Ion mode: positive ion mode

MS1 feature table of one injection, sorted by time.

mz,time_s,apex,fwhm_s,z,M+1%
113.014,953,3.1e1,13,-,-
186.148,953,1.7e1,7,-,-
506.462,954,4.9e1,5,-,-
702.681,954,4.2e1,5,-,-
718.699,954,4.2e1,12,-,-
523.501,954,4.1e1,5,-,-
544.472,954,3.3e1,5,-,-
468.443,954,2.7e1,3,-,-
559.486,954,2.6e1,7,-,-
519.472,954,2.0e1,3,-,-
593.581,954,7.2e1,8,-,-
658.613,954,6.7e1,4,-,-
520.475,954,5.9e1,3,-,-
537.520,954,4.9e1,8,-,-
663.652,954,4.6e1,6,-,-
677.659,954,3.4e1,12,-,-
698.659,954,3.4e1,5,-,-
685.634,954,3.1e1,11,-,-
142.991,954,2.2e1,3,-,-
758.726,954,1.8e1,8,-,-
664.658,955,7.6e1,18,-,-
672.624,955,6.1e1,12,-,-
556.547,955,5.7e1,6,-,-
656.599,955,5.1e1,17,-,-
688.670,955,5.1e1,7,-,-
140.993,955,4.3e1,4,-,-
615.555,955,3.8e1,3,-,-
599.526,955,2.8e1,6,-,-
719.719,955,2.4e1,4,-,-
143.069,955,2.4e1,12,-,-
458.467,955,1.5e1,4,-,-
306.894,955,1.5e1,4,-,-
569.575,955,6.4e1,9,-,-
555.569,955,5.2e1,8,-,-
539.537,955,5.1e1,5,-,-
140.996,955,5.1e1,6,-,-
657.612,955,3.1e1,3,-,-
497.487,955,2.7e1,4,-,-
243.882,955,2.5e1,4,-,-
430.904,955,2.3e1,4,-,-
399.301,955,2.3e1,10,-,-
711.639,955,1.8e1,5,-,-
165.993,955,1.8e1,5,-,-
421.331,955,1.7e1,4,-,-
674.651,956,6.1e1,10,-,-
494.472,956,5.8e1,7,-,-
600.530,956,5.2e1,3,-,-
583.601,956,4.9e1,6,-,-
670.625,956,4.4e1,8,-,-
639.638,956,3.8e1,3,-,-
507.458,956,2.0e1,4,-,-
566.882,956,1.7e1,5,-,-
577.545,956,6.6e1,27,-,-
553.547,956,6.1e1,5,-,-
480.444,956,4.3e1,4,-,-
413.280,956,4.3e1,3,-,-
628.575,957,5.4e1,9,-,-
383.307,957,5.2e1,6,-,-
441.316,957,4.3e1,12,1,42
511.499,957,3.8e1,4,-,-
573.499,957,3.6e1,7,-,-
500.511,957,3.0e1,6,-,-
223.984,957,2.7e1,8,-,-
740.698,957,2.2e1,4,-,-
129.987,957,1.7e1,6,-,-
508.479,957,6.7e1,6,1,48
607.592,957,6.6e1,21,-,-
619.583,957,6.1e1,7,-,-
518.470,957,4.1e1,9,-,-
626.559,957,3.8e1,5,-,-
673.627,957,3.5e1,7,-,-
705.682,957,3.1e1,6,-,-
487.358,957,2.7e1,9,-,-
493.452,957,1.5e1,4,-,-
512.507,958,7.5e1,11,-,-
690.680,958,5.0e1,6,-,-
611.611,958,4.6e1,3,-,-
643.588,958,3.6e1,10,-,-
547.500,958,3.6e1,8,-,-
716.670,958,3.5e1,4,-,-
141.981,958,3.5e1,6,-,-
699.650,958,2.7e1,5,-,-
585.604,958,2.1e1,8,-,-
529.380,958,1.5e1,6,-,-
522.491,958,7.4e1,3,-,-
672.641,958,6.8e1,6,-,-
572.512,958,5.1e1,6,-,-
506.472,958,4.8e1,5,-,-
670.612,958,4.7e1,4,-,-
397.286,958,4.1e1,6,-,-
497.495,958,2.7e1,6,-,-
519.467,958,2.6e1,4,-,-
742.732,958,2.5e1,3,-,-
440.407,958,1.9e1,5,-,-
105.957,958,1.3e1,5,-,-
684.638,959,3.7e1,3,-,-
677.673,959,3.4e1,2,-,-
729.698,959,1.8e1,6,-,-
634.869,959,1.5e1,5,-,-
638.637,959,7.6e1,7,-,-
